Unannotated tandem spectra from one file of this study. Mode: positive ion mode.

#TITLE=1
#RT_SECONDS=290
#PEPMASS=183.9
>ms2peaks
66.8   5%,
68.8   3%,
70.0   4%,
70.9   3%,
85.0   5%,
88.8   4%,
94.9   6%,
96.9   6%,
98.9   5%,
109.0   19%,
113.1   3%,
124.1   3%,
124.9   18%,
127.1   3%,
136.9   20%,
138.1   12%,
140.0   4%,
143.0   4%,
152.8   5%,
153.4   3%,
154.1   11%,
154.9   23%,
156.0   6%,
157.5   3%,
160.0   3%,
162.6   12%,
165.0   59%,
165.9   100%,
166.9   11%,
171.2   17%,
171.9   5%,
173.9   16%,
174.5   49%,
175.6   5%,
176.2   3%,
180.4   4%

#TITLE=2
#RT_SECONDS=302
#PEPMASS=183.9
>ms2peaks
66.9   7%,
69.0   2%,
73.1   2%,
84.9   5%,
88.7   2%,
94.8   6%,
98.9   7%,
104.0   1%,
108.9   23%,
109.8   3%,
112.9   5%,
119.1   2%,
123.1   4%,
124.9   15%,
126.9   5%,
136.0   2%,
137.0   17%,
137.9   7%,
138.8   3%,
142.9   5%,
147.2   3%,
153.1   10%,
154.0   4%,
155.0   13%,
155.9   7%,
160.5   7%,
162.5   3%,
164.9   45%,
166.0   100%,
167.0   11%,
168.1   3%,
171.2   20%,
171.9   7%,
173.9   21%,
174.5   23%,
175.5   6%

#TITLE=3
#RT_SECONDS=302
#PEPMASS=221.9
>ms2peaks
103.9   100%,
104.9   4%,
117.0   4%,
118.0   5%,
119.1   2%,
119.7   1%,
129.0   3%,
132.9   1%,
133.9   4%,
150.0   2%,
150.9   2%,
153.1   3%,
161.0   2%,
161.9   3%,
162.9   8%,
175.0   13%,
175.8   8%,
176.9   18%,
177.9   1%,
179.1   1%,
181.0   3%,
183.4   2%,
185.6   2%,
192.0   4%,
193.0   2%,
194.1   2%,
195.1   2%,
198.7   1%,
200.4   7%,
200.9   3%,
201.5   2%,
203.0   55%,
204.0   18%,
205.0   10%,
210.1   3%,
213.0   3%

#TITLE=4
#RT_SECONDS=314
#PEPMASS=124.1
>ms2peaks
54.7   3%,
56.7   6%,
66.9   4%,
69.9   10%,
71.9   4%,
74.0   17%,
78.9   2%,
79.9   9%,
80.9   31%,
81.8   100%,
82.8   39%,
83.7   2%,
91.5   3%,
92.0   7%,
94.9   51%,
95.9   16%,
99.8   17%,
100.7   24%,
101.6   3%,
102.4   9%,
103.0   10%,
104.9   39%,
105.9   27%,
106.9   64%,
108.2   7%,
109.1   4%,
111.4   96%,
112.1   48%,
113.0   7%,
113.8   48%,
114.3   36%,
114.9   18%,
118.2   4%,
120.3   6%,
121.0   3%,
124.0   2%

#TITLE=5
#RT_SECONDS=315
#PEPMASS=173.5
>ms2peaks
70.0   5%,
73.0   4%,
84.0   3%,
91.0   5%,
92.9   4%,
104.9   16%,
116.9   11%,
117.9   4%,
127.0   100%,
128.0   55%,
129.0   10%,
130.0   9%,
130.9   70%,
131.9   5%,
138.0   6%,
143.0   5%,
143.9   12%,
145.0   32%,
145.9   22%,
150.3   4%,
151.3   5%,
152.7   22%,
154.0   4%,
155.0   17%,
156.1   34%,
158.6   7%,
160.4   9%,
161.4   27%,
161.9   21%,
162.8   63%,
163.5   9%,
164.8   31%,
168.3   4%,
170.4   18%,
171.4   5%,
171.9   15%

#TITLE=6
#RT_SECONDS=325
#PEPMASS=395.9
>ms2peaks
120.0   4%,
134.0   3%,
148.0   1%,
161.0   6%,
162.0   1%,
175.0   5%,
212.1   1%,
218.2   1%,
219.2   3%,
221.1   2%,
222.1   4%,
223.1   1%,
224.0   2%,
226.1   2%,
232.2   6%,
238.1   30%,
239.1   22%,
240.1   5%,
252.1   20%,
253.1   13%,
254.1   3%,
280.1   2%,
294.2   1%,
308.2   3%,
309.2   1%,
322.3   1%,
336.2   3%,
337.3   1%,
350.3   1%,
362.2   9%,
363.3   3%,
377.3   7%,
378.4   5%,
379.3   100%,
380.2   30%,
381.2   5%

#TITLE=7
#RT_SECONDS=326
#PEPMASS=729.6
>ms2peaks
283.1   3%,
284.1   3%,
301.1   2%,
303.1   2%,
312.3   1%,
319.2   100%,
320.2   9%,
329.2   3%,
383.3   2%,
385.2   2%,
387.1   2%,
393.1   2%,
401.2   64%,
402.1   11%,
409.2   1%,
410.2   2%,
411.2   95%,
412.2   14%,
484.1   4%,
513.1   1%,
519.3   52%,
520.4   7%,
528.6   4%,
529.4   74%,
530.4   16%,
544.7   1%,
549.1   1%,
610.3   3%,
611.3   75%,
612.3   17%,
628.2   2%,
684.4   1%,
710.4   3%,
711.2   5%,
711.8   5%,
712.7   2%

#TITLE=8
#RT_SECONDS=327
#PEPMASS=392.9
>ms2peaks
120.0   4%,
134.0   2%,
148.0   2%,
160.0   2%,
161.0   7%,
175.0   7%,
218.1   1%,
219.2   2%,
221.1   2%,
222.1   3%,
224.1   3%,
226.1   3%,
230.2   3%,
232.2   4%,
238.0   34%,
239.1   16%,
240.1   2%,
252.0   23%,
253.1   10%,
254.1   2%,
280.1   3%,
281.0   2%,
292.1   1%,
294.1   2%,
295.2   5%,
296.2   1%,
308.1   3%,
309.1   1%,
322.2   2%,
336.2   3%,
360.2   2%,
362.3   10%,
375.2   2%,
377.3   18%,
378.3   5%,
379.3   100%

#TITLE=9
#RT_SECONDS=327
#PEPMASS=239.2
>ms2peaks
91.9   59%,
93.0   2%,
117.8   3%,
118.9   16%,
119.9   5%,
131.8   4%,
134.9   2%,
144.9   11%,
145.5   2%,
146.1   5%,
146.9   5%,
148.2   2%,
161.1   10%,
169.0   2%,
171.0   32%,
182.1   3%,
183.0   2%,
184.0   2%,
193.0   5%,
194.0   6%,
195.0   28%,
196.0   8%,
197.2   3%,
198.1   2%,
208.0   5%,
208.9   3%,
210.1   96%,
211.0   100%,
212.1   5%,
220.0   26%,
221.0   21%,
222.0   62%,
223.0   33%,
224.1   46%,
225.0   12%,
236.2   3%

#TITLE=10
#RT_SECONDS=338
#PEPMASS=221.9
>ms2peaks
90.3   1%,
103.9   100%,
105.0   4%,
116.9   2%,
117.9   5%,
129.0   1%,
132.0   2%,
133.2   2%,
134.1   2%,
135.0   2%,
137.9   1%,
151.1   2%,
160.9   1%,
162.2   1%,
163.0   5%,
164.1   1%,
168.0   1%,
174.9   10%,
175.9   3%,
177.0   8%,
178.0   2%,
179.0   2%,
180.2   1%,
186.0   1%,
192.9   1%,
197.9   2%,
199.8   2%,
200.6   6%,
203.0   33%,
204.1   11%,
205.0   6%,
208.7   1%,
209.5   2%,
210.5   2%,
212.9   2%

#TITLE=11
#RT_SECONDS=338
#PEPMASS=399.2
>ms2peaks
156.1   3%,
163.0   4%,
191.0   3%,
195.2   3%,
207.0   41%,
208.0   6%,
209.1   2%,
229.9   12%,
245.9   11%,
250.0   43%,
251.0   4%,
261.0   4%,
264.1   2%,
267.1   3%,
269.0   3%,
269.9   8%,
283.1   4%,
284.1   3%,
285.1   3%,
298.1   17%,
308.0   3%,
313.9   4%,
325.2   3%,
330.1   3%,
338.1   3%,
339.0   3%,
352.1   3%,
353.1   2%,
354.1   9%,
355.1   4%,
363.1   2%,
380.1   64%,
381.1   35%,
382.0   100%,
383.2   4%,
389.6   2%

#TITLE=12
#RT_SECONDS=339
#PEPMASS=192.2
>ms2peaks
61.8   21%,
62.7   2%,
118.0   4%,
123.0   12%,
128.0   1%,
129.9   1%,
144.9   1%,
145.9   1%,
146.9   3%,
147.8   1%,
149.0   1%,
149.9   2%,
160.6   3%,
162.0   8%,
162.7   5%,
163.9   2%,
165.0   1%,
173.0   100%,
173.9   87%,
174.9   17%,
176.0   2%,
179.2   2%,
179.9   1%,
180.4   1%,
181.9   2%,
183.1   26%,
184.0   1%

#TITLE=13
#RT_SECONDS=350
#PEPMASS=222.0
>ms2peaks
90.9   2%,
103.9   100%,
105.0   4%,
116.9   6%,
118.0   5%,
122.9   2%,
129.1   4%,
132.9   3%,
134.0   2%,
134.8   3%,
145.8   2%,
149.1   2%,
150.9   4%,
153.0   2%,
161.0   3%,
162.0   5%,
162.9   10%,
164.2   2%,
175.0   14%,
176.0   9%,
177.0   15%,
177.9   4%,
183.2   3%,
192.0   4%,
193.2   3%,
195.1   3%,
199.8   2%,
200.4   3%,
201.1   2%,
203.0   54%,
204.0   21%,
205.0   15%,
209.7   3%,
212.0   3%,
212.5   4%,
213.1   2%

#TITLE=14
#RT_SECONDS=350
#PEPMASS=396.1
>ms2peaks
119.9   2%,
134.0   2%,
160.9   4%,
162.0   3%,
175.0   3%,
176.0   2%,
219.1   2%,
220.2   2%,
222.0   3%,
223.1   2%,
224.1   1%,
229.8   2%,
232.2   2%,
233.2   3%,
238.0   15%,
239.0   26%,
240.0   12%,
241.0   3%,
252.1   9%,
253.1   17%,
254.1   8%,
255.1   1%,
267.1   1%,
281.1   2%,
309.1   2%,
335.0   1%,
337.2   3%,
350.1   2%,
351.2   3%,
363.3   9%,
364.3   4%,
377.1   2%,
378.2   10%,
379.3   10%,
380.3   100%,
381.3   16%

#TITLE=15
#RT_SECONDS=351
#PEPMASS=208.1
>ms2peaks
70.0   5%,
83.9   22%,
109.8   3%,
111.9   2%,
118.1   4%,
120.8   5%,
122.8   18%,
124.9   20%,
135.9   11%,
137.1   11%,
139.1   6%,
139.9   65%,
146.9   2%,
149.0   3%,
150.0   4%,
152.9   9%,
160.1   2%,
160.9   4%,
162.0   7%,
162.9   8%,
164.0   24%,
165.0   6%,
165.9   32%,
177.0   3%,
179.0   12%,
181.0   92%,
186.8   10%,
189.0   30%,
189.9   100%,
191.0   35%,
192.0   57%,
193.7   2%,
195.2   3%,
198.0   5%,
198.9   10%,
199.6   2%

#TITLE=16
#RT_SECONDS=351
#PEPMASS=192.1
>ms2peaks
61.8   22%,
62.8   2%,
117.9   4%,
122.9   16%,
127.9   1%,
145.0   2%,
145.8   1%,
146.9   4%,
147.5   1%,
148.1   1%,
149.1   1%,
150.0   2%,
155.0   2%,
160.5   1%,
161.1   2%,
161.9   9%,
162.6   5%,
164.0   2%,
165.0   1%,
170.8   3%,
173.0   100%,
173.9   81%,
174.9   16%,
179.4   3%,
180.1   1%,
182.1   4%,
183.1   36%

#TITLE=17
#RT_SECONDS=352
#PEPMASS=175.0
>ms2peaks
61.0   1%,
71.8   2%,
79.8   1%,
92.0   8%,
92.9   2%,
95.9   2%,
99.0   1%,
102.0   3%,
106.9   14%,
127.8   100%,
129.0   17%,
130.1   19%,
130.9   1%,
132.0   10%,
133.0   2%,
134.2   4%,
138.0   7%,
145.2   1%,
145.9   10%,
147.0   57%,
147.9   1%,
154.3   2%,
156.0   12%,
157.2   2%,
159.0   4%,
165.0   21%

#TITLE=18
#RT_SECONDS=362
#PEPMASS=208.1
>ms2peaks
71.9   4%,
83.8   4%,
110.0   8%,
119.9   3%,
121.0   5%,
122.1   3%,
122.7   16%,
124.8   6%,
130.9   3%,
135.9   9%,
137.0   17%,
137.8   5%,
139.1   4%,
140.0   62%,
148.0   10%,
160.8   7%,
162.0   13%,
162.9   9%,
163.4   3%,
164.0   12%,
165.1   4%,
166.0   40%,
177.1   3%,
178.2   7%,
179.1   7%,
179.9   8%,
181.0   76%,
186.8   7%,
187.4   8%,
188.9   22%,
189.9   100%,
191.0   37%,
192.0   53%,
195.4   3%,
196.3   5%,
198.9   8%

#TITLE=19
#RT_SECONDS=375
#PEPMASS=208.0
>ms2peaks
69.9   3%,
110.8   3%,
119.9   5%,
120.8   5%,
122.7   19%,
135.4   4%,
137.0   15%,
138.0   2%,
139.1   8%,
139.9   100%,
143.9   3%,
148.0   6%,
149.0   9%,
150.0   4%,
161.0   4%,
162.1   12%,
162.9   11%,
164.0   10%,
165.9   20%,
166.9   3%,
173.2   8%,
177.3   4%,
178.4   4%,
179.1   12%,
179.9   4%,
181.0   55%,
181.9   6%,
186.9   10%,
189.0   48%,
189.8   99%,
191.1   45%,
192.0   31%,
195.3   3%,
195.8   3%,
198.6   12%,
199.2   3%

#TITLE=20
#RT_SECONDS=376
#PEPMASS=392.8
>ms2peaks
119.9   4%,
134.0   3%,
160.0   2%,
161.0   6%,
175.0   7%,
219.1   2%,
221.0   2%,
222.1   4%,
224.1   2%,
226.0   3%,
230.1   3%,
232.2   6%,
238.1   32%,
239.1   19%,
240.1   2%,
252.1   27%,
253.1   11%,
254.0   2%,
266.1   2%,
280.1   3%,
281.1   2%,
295.1   6%,
306.2   2%,
308.2   4%,
320.2   2%,
322.2   2%,
334.1   1%,
336.2   4%,
350.3   2%,
360.3   2%,
362.3   9%,
375.3   2%,
376.3   1%,
377.3   19%,
378.3   5%,
379.2   100%

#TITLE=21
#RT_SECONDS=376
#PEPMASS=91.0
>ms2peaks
59.0   5%,
61.2   8%,
61.7   33%,
71.8   100%,
72.9   11%,
77.7   2%,
78.8   4%,
88.4   2%

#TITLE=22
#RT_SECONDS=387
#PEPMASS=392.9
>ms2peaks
119.9   3%,
134.0   2%,
160.0   1%,
161.0   8%,
175.0   7%,
218.2   2%,
219.1   3%,
221.0   1%,
222.1   3%,
224.0   2%,
226.0   2%,
230.1   2%,
232.2   5%,
238.0   30%,
239.1   17%,
240.0   1%,
252.1   22%,
253.2   10%,
266.1   2%,
280.3   3%,
281.1   1%,
294.2   2%,
295.1   4%,
301.2   1%,
306.2   1%,
308.3   3%,
322.2   2%,
334.1   1%,
336.2   3%,
350.2   2%,
360.3   1%,
362.3   9%,
375.3   1%,
377.2   16%,
378.2   4%,
379.2   100%

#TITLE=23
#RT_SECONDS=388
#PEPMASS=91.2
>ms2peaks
59.0   61%,
69.8   24%,
72.1   22%,
79.0   100%,
79.9   13%,
80.4   17%,
81.9   5%,
87.7   81%,
88.3   14%

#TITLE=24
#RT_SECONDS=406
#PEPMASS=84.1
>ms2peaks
55.0   3%,
56.9   4%,
62.8   34%,
70.5   3%,
71.7   100%,
72.5   7%,
80.6   72%,
81.4   2%

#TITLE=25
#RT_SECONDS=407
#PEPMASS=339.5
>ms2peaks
108.9   2%,
111.0   2%,
121.0   2%,
122.9   2%,
125.0   2%,
128.0   2%,
135.0   2%,
139.0   2%,
142.0   3%,
149.0   3%,
153.0   2%,
156.1   3%,
163.0   4%,
167.1   1%,
170.0   5%,
177.1   3%,
184.1   4%,
191.0   3%,
198.1   6%,
205.2   2%,
209.0   1%,
212.1   6%,
219.1   2%,
226.1   7%,
233.1   2%,
237.1   1%,
240.2   8%,
241.1   2%,
254.1   6%,
268.2   6%,
269.2   2%,
282.3   5%,
303.3   53%,
304.3   17%,
321.2   100%,
322.2   29%

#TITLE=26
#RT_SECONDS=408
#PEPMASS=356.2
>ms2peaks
147.1   14%,
164.8   71%,
181.1   13%,
188.5   65%,
197.4   27%,
211.2   14%,
219.0   10%,
220.2   14%,
252.1   11%,
267.1   64%,
268.1   13%,
269.1   15%,
284.1   14%,
284.9   79%,
286.0   11%,
286.9   27%,
288.3   18%,
289.1   21%,
290.0   12%,
295.6   12%,
296.2   18%,
300.5   11%,
303.9   18%,
306.7   16%,
309.0   29%,
310.1   36%,
311.0   67%,
311.9   57%,
312.8   22%,
325.1   21%,
327.2   55%,
334.8   17%,
337.1   100%,
338.2   83%,
339.1   42%,
345.6   13%

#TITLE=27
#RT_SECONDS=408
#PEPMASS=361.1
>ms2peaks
155.1   3%,
179.7   5%,
180.9   5%,
210.0   3%,
214.1   28%,
217.2   3%,
230.1   4%,
245.1   22%,
246.1   10%,
247.2   11%,
262.4   6%,
263.0   4%,
270.8   16%,
273.3   7%,
278.8   7%,
280.5   4%,
291.9   8%,
299.4   4%,
300.6   31%,
301.2   9%,
307.3   4%,
313.0   4%,
315.3   4%,
320.2   3%,
320.7   15%,
321.4   11%,
322.5   8%,
323.1   10%,
324.9   100%,
326.0   6%,
332.7   4%,
338.5   13%,
342.6   28%,
343.2   15%,
344.6   6%,
351.2   18%

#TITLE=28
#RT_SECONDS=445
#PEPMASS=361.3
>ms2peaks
180.9   10%,
201.1   9%,
214.0   4%,
217.0   9%,
218.0   11%,
226.1   5%,
229.1   5%,
243.0   6%,
245.0   100%,
246.0   15%,
247.1   5%,
258.4   6%,
260.1   3%,
260.8   5%,
270.1   4%,
270.9   5%,
301.0   27%,
303.2   6%,
314.1   4%,
315.0   6%,
316.0   8%,
317.2   4%,
318.1   4%,
319.1   19%,
320.1   8%,
320.7   8%,
321.3   10%,
323.2   5%,
324.8   6%,
334.2   3%,
338.2   6%,
342.1   28%,
343.1   59%,
344.2   9%,
351.2   64%,
351.9   13%

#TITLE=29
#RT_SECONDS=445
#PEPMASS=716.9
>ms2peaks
219.1   1%,
283.0   4%,
284.3   3%,
285.3   1%,
301.1   2%,
303.2   1%,
315.4   2%,
319.2   100%,
320.2   19%,
321.0   2%,
383.3   2%,
384.3   1%,
397.2   80%,
398.3   22%,
399.4   3%,
401.3   58%,
402.2   11%,
403.3   2%,
484.2   3%,
514.9   1%,
515.4   67%,
516.4   15%,
517.4   4%,
519.4   4%,
520.4   2%,
596.7   1%,
597.3   96%,
598.3   26%,
599.3   4%,
697.4   2%

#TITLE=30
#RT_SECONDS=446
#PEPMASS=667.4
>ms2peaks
238.9   11%,
242.1   15%,
407.5   28%,
421.4   2%,
430.2   12%,
438.1   8%,
438.9   4%,
440.3   22%,
448.2   23%,
449.6   14%,
451.4   31%,
465.4   36%,
466.3   100%,
467.5   70%,
483.0   22%,
566.5   32%,
567.3   84%,
648.5   61%,
649.5   30%

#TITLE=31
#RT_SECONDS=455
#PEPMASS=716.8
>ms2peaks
283.1   2%,
284.2   3%,
298.3   1%,
301.2   2%,
315.2   2%,
319.2   100%,
320.2   16%,
321.2   1%,
383.2   1%,
397.2   85%,
398.3   23%,
399.3   3%,
401.2   53%,
402.2   14%,
403.3   2%,
484.2   3%,
515.4   65%,
516.3   17%,
517.3   2%,
519.3   4%,
520.3   3%,
596.7   2%,
597.4   100%,
598.4   23%,
599.4   3%

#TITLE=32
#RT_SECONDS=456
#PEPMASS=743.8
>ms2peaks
283.1   3%,
284.2   2%,
301.3   1%,
319.2   89%,
320.2   9%,
326.3   2%,
343.4   3%,
355.3   1%,
383.2   1%,
401.2   64%,
402.2   9%,
424.6   2%,
425.3   100%,
426.3   21%,
484.3   2%,
519.3   5%,
520.4   2%,
543.4   66%,
544.5   13%,
624.2   2%,
624.8   2%,
625.4   61%,
626.4   15%,
725.5   4%

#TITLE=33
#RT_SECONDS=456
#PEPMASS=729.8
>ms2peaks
283.1   2%,
284.2   3%,
301.2   1%,
303.2   1%,
312.2   1%,
319.2   100%,
320.2   16%,
329.4   3%,
355.2   1%,
383.2   2%,
385.2   2%,
401.3   60%,
402.3   13%,
409.3   1%,
410.4   2%,
411.3   99%,
412.2   17%,
484.3   3%,
502.4   1%,
519.3   36%,
520.3   8%,
528.4   1%,
529.4   62%,
530.4   17%,
583.3   2%,
590.1   1%,
609.5   1%,
610.4   4%,
611.3   86%,
612.3   21%,
645.6   2%,
711.6   3%,
712.5   3%,
715.4   1%

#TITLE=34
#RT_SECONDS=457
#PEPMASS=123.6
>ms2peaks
54.7   3%,
57.1   6%,
66.7   29%,
67.7   3%,
69.9   12%,
71.0   1%,
73.9   29%,
79.9   12%,
80.8   57%,
81.9   100%,
82.9   32%,
93.1   3%,
93.9   5%,
94.7   30%,
96.0   17%,
97.0   14%,
99.8   18%,
102.0   2%,
102.5   15%,
104.6   36%,
105.9   13%,
106.7   12%,
107.2   2%,
111.3   75%,
112.0   12%,
113.5   77%,
114.2   30%,
115.0   3%

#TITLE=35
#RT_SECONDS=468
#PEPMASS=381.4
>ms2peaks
118.0   13%,
139.9   37%,
156.1   30%,
191.0   40%,
207.1   14%,
224.0   13%,
226.0   14%,
234.1   12%,
234.9   46%,
238.1   13%,
239.0   15%,
240.2   19%,
246.1   21%,
251.0   21%,
252.1   21%,
253.9   15%,
260.0   18%,
261.2   17%,
266.1   21%,
313.7   18%,
321.9   13%,
323.3   13%,
334.7   14%,
339.0   13%,
344.5   18%,
351.5   17%,
352.3   22%,
353.1   17%,
362.1   74%,
362.9   39%,
363.8   88%,
364.5   14%,
365.2   100%,
366.3   38%,
367.2   21%,
371.2   12%

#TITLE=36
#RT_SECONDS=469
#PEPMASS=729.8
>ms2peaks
283.1   5%,
284.2   3%,
304.3   1%,
305.3   2%,
312.3   2%,
318.5   1%,
319.2   97%,
320.2   17%,
329.3   3%,
383.3   2%,
384.3   1%,
385.1   1%,
393.3   3%,
401.2   71%,
402.2   14%,
403.3   1%,
409.3   1%,
410.5   2%,
411.2   100%,
412.2   19%,
484.2   3%,
511.5   1%,
519.4   39%,
520.4   13%,
528.5   3%,
529.4   70%,
530.4   18%,
609.4   1%,
610.3   2%,
611.3   87%,
612.4   25%,
711.5   5%,
712.5   4%,
716.7   1%

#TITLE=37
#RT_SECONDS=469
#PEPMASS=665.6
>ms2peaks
381.2   7%,
423.3   11%,
436.2   7%,
441.1   7%,
442.1   6%,
463.2   6%,
465.2   17%,
476.2   11%,
477.2   10%,
478.2   6%,
480.2   11%,
493.2   21%,
505.0   13%,
507.3   7%,
520.2   16%,
521.2   10%,
523.1   100%,
523.7   7%,
524.2   22%,
532.3   6%,
538.2   21%,
542.0   6%,
549.3   8%,
550.3   19%,
551.2   6%,
567.2   19%,
590.2   24%,
591.3   10%,
603.2   14%,
605.3   89%,
606.4   22%,
619.3   45%,
620.3   16%,
646.2   6%,
647.3   78%,
648.3   24%

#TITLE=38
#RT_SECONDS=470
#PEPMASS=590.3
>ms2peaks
299.4   5%,
405.1   4%,
406.3   8%,
422.8   24%,
423.4   11%,
441.0   8%,
448.1   62%,
449.5   14%,
463.2   3%,
466.6   9%,
480.9   41%,
482.0   14%,
505.3   3%,
506.0   5%,
572.3   100%,
573.0   5%,
573.6   13%

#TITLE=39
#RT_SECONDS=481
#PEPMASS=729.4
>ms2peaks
219.2   2%,
283.2   3%,
284.1   1%,
301.1   4%,
312.3   2%,
319.2   100%,
320.2   12%,
329.3   5%,
383.0   2%,
385.4   2%,
386.8   2%,
393.3   2%,
401.2   64%,
402.3   7%,
410.3   2%,
411.2   94%,
412.3   14%,
425.3   1%,
484.3   2%,
511.5   2%,
519.3   36%,
520.3   2%,
528.6   2%,
529.4   67%,
530.4   18%,
582.0   1%,
583.0   1%,
584.0   2%,
609.2   2%,
610.5   7%,
611.4   80%,
612.3   18%,
644.7   1%,
682.9   2%,
711.3   8%,
715.4   2%

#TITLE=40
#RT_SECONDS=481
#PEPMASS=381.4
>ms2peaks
134.0   13%,
139.9   18%,
155.9   27%,
166.9   14%,
190.8   26%,
215.2   13%,
216.9   11%,
218.1   12%,
220.9   19%,
225.1   17%,
235.1   69%,
238.0   37%,
239.0   17%,
240.0   25%,
243.0   13%,
251.0   12%,
252.0   19%,
260.1   15%,
261.6   18%,
263.1   17%,
264.0   30%,
264.8   17%,
267.1   18%,
314.1   18%,
320.1   12%,
321.0   12%,
334.8   13%,
335.3   17%,
336.1   26%,
348.2   19%,
352.1   32%,
362.0   21%,
363.1   65%,
364.0   100%,
365.2   81%,
366.3   44%

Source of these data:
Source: Streptomyces coelicolor
Mass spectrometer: LTQ FT
Study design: Streptomyces coelicolor colonies on agar were analysed by nanoDESI-MS to test the effect of an actinobacterial signaling metabolite (HYM) compared with untreated controls. Colonies were sampled over several days in polar and non-polar modes.
Preparation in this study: nanoDESI-MS directly from colonies on agar; polar and non-polar extraction solvents; LTQ FT instrument.
Method: nanoDESI-MS polar
Time: day 4
Treatment: untreated control
Material: colony on agar
Study: Streptomyces coelicolor vs. bacterial signaling molecules
Repository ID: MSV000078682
